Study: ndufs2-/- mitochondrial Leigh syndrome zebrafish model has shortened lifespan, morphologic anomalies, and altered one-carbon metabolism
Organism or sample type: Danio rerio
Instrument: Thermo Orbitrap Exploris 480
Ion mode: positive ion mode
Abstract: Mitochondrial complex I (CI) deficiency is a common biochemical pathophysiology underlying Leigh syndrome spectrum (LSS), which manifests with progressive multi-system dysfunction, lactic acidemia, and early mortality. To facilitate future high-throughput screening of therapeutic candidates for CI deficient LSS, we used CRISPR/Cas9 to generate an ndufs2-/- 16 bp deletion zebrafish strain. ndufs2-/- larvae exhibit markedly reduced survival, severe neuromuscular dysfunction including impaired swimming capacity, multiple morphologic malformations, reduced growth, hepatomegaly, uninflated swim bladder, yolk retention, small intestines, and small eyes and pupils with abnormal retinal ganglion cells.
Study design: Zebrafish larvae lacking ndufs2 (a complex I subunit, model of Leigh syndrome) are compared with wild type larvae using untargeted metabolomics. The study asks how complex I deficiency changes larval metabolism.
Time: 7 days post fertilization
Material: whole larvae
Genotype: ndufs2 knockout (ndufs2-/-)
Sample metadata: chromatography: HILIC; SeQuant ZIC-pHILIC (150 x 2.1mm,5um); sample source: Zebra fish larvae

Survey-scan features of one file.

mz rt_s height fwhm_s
150.113 742 1.2e6 189
660.174 742 4.4e5 9
403.133 742 3.8e5 13
380.131 742 3.3e5 9
1154.094 742 2.6e5 13
1008.183 742 2.2e5 13
1049.814 742 1.9e5 11
986.201 742 1.8e5 9
345.088 742 1.8e5 31
385.074 742 1.5e5 11
250.025 742 1.5e5 26
562.345 742 1.4e5 21
1154.794 742 1.2e5 17
988.177 742 1.1e5 9
177.087 742 9.7e4 7
400.055 742 9.4e4 6
80.520 742 8.9e4 10
331.055 742 8.4e4 7
258.061 744 1.9e6 13
286.056 744 1.8e6 13
240.051 744 7.4e5 13
171.113 744 5.0e5 60
176.035 744 4.3e5 13
222.040 744 3.7e5 13
166.050 744 3.1e5 14
84.045 744 2.7e5 16
268.046 744 2.4e5 14
888.228 744 2.3e5 10
1046.139 744 2.0e5 16
152.035 744 1.9e5 13
174.040 744 1.6e5 13
140.986 744 1.5e5 33
187.108 744 1.2e5 33
1032.080 744 1.2e5 14
360.039 744 1.1e5 7
401.051 744 1.0e5 9
226.776 744 9.7e4 34
214.254 744 9.5e4 96
104.071 745 1.2e6 162
703.086 745 8.4e5 20
234.078 745 6.7e5 20
250.052 745 5.6e5 36
1154.194 745 4.1e5 24
1154.394 745 3.2e5 21
156.029 745 2.4e5 14
1134.586 745 1.9e5 12
1154.694 745 1.8e5 4
1024.157 745 1.7e5 13
310.202 745 1.3e5 75
556.151 745 1.2e5 7
571.122 745 1.2e5 10
383.019 745 1.1e5 29
387.062 745 1.0e5 14
1068.121 745 1.0e5 19
813.212 747 3.7e5 10
126.055 747 1.1e5 284
189.074 747 8.4e4 20
962.079 748 4.9e5 20
1049.450 748 4.5e5 21
961.828 748 3.4e5 27
268.133 748 3.3e5 20
887.996 748 3.2e5 6
789.253 748 1.3e5 10
184.145 748 1.1e5 63
811.223 748 1.0e5 13
173.092 748 8.5e4 47
492.142 750 7.2e5 17
1154.294 750 3.3e5 9
962.414 750 3.0e5 11
835.194 750 2.4e5 14
709.094 750 2.3e5 24
1153.993 750 2.1e5 12
490.153 750 1.8e5 16
344.229 750 9.9e4 287
174.124 751 7.5e5 19
1049.267 751 4.9e5 11
1049.540 751 4.4e5 7
195.123 751 2.9e5 16
270.149 751 1.9e5 9
1156.690 751 1.5e5 10
1031.715 751 1.2e5 10
256.176 751 1.0e5 123
135.085 751 8.3e4 92
245.161 752 1.1e6 16
120.066 752 8.2e5 126
962.163 752 5.9e5 13
961.912 752 5.4e5 20
356.186 752 4.7e5 17
291.114 752 3.4e5 20
1049.632 752 2.8e5 20
1049.723 752 2.7e5 14
961.745 752 2.3e5 20
239.107 752 2.0e5 16
1134.786 752 1.9e5 11
959.318 752 1.7e5 9
1153.893 752 1.6e5 13
962.497 752 1.2e5 19
1049.814 752 1.2e5 29
184.063 752 1.1e5 21
184.074 754 5.1e5 26
1049.176 754 3.4e5 10
725.068 754 2.6e5 26
1049.085 754 2.0e5 21
194.085 754 1.7e5 21
112.076 754 1.3e5 24
530.098 754 1.3e5 16
379.104 754 9.2e4 13
385.213 754 9.1e4 11
654.110 754 8.9e4 24
129.103 755 1.9e6 19
148.110 755 1.1e6 17
213.099 755 1.0e6 17
961.996 755 5.7e5 16
1049.358 755 5.1e5 19
638.247 755 3.7e5 16
514.124 755 2.9e5 19
249.103 755 2.8e5 20
888.073 755 2.6e5 16
101.108 755 2.5e5 16
1049.905 755 2.3e5 9
888.228 755 2.0e5 7
1154.594 755 2.0e5 11
315.188 755 1.9e5 20
660.229 755 1.8e5 11
961.662 755 1.6e5 17
367.045 755 1.4e5 30
335.188 755 1.2e5 14
360.197 755 1.1e5 11
300.202 755 9.9e4 282
1032.171 755 8.4e4 7
1154.495 757 3.5e5 10
1031.533 757 1.1e5 16
229.104 758 2.1e5 23
102.092 758 1.8e5 30
317.177 758 1.3e5 13
169.098 758 9.3e4 42
388.255 758 8.7e4 188
214.091 760 6.1e5 17
388.024 760 3.2e5 16
359.205 760 2.9e5 16
403.998 760 2.8e5 14
293.219 760 2.5e5 14
231.093 760 2.1e5 17
463.283 760 2.1e5 14
327.081 760 2.1e5 27
131.084 760 1.4e5 13
536.106 760 1.3e5 11
888.459 760 1.2e5 7
682.211 760 1.2e5 11
512.148 760 1.1e5 13
337.171 760 1.0e5 17
747.050 760 9.0e4 9
485.265 761 1.7e5 13
147.118 761 1.7e5 16
80.050 761 1.4e5 24
377.199 761 1.2e5 17
99.092 761 1.1e5 22
333.170 761 9.6e4 24
552.080 761 8.9e4 13
191.077 762 9.7e5 22
413.165 762 3.0e5 17
359.165 762 3.0e5 16
147.117 762 2.8e5 13
435.147 762 1.8e5 16
887.919 762 1.2e5 34
157.080 762 1.1e5 34
271.144 762 1.0e5 14
527.253 762 9.6e4 16
603.235 762 9.1e4 14
169.095 764 7.4e5 16
130.088 764 1.5e5 9
124.087 764 9.6e4 11
156.113 764 9.0e4 123
146.166 765 5.8e5 122
185.069 765 4.1e5 11
111.092 765 1.8e5 198
375.139 765 1.6e5 14
207.051 767 3.0e5 23
1031.624 767 1.5e5 16
128.071 768 3.4e5 125
285.070 768 9.5e4 44
386.208 771 3.0e5 17
247.167 771 1.3e5 138
1031.899 771 1.2e5 14
481.018 771 9.3e4 23
184.063 771 9.0e4 113
175.116 773 2.1e5 7
363.048 773 1.2e5 26
175.113 773 8.5e4 9
385.030 774 1.4e5 22
1031.716 775 1.4e5 17
176.116 781 1.1e6 20
158.093 781 6.4e5 22
219.083 781 3.6e5 19
157.109 781 9.8e4 19
204.045 783 1.7e6 90
213.075 783 2.7e5 19
888.228 783 2.2e5 16
235.057 784 2.3e5 22
888.151 784 1.3e5 6
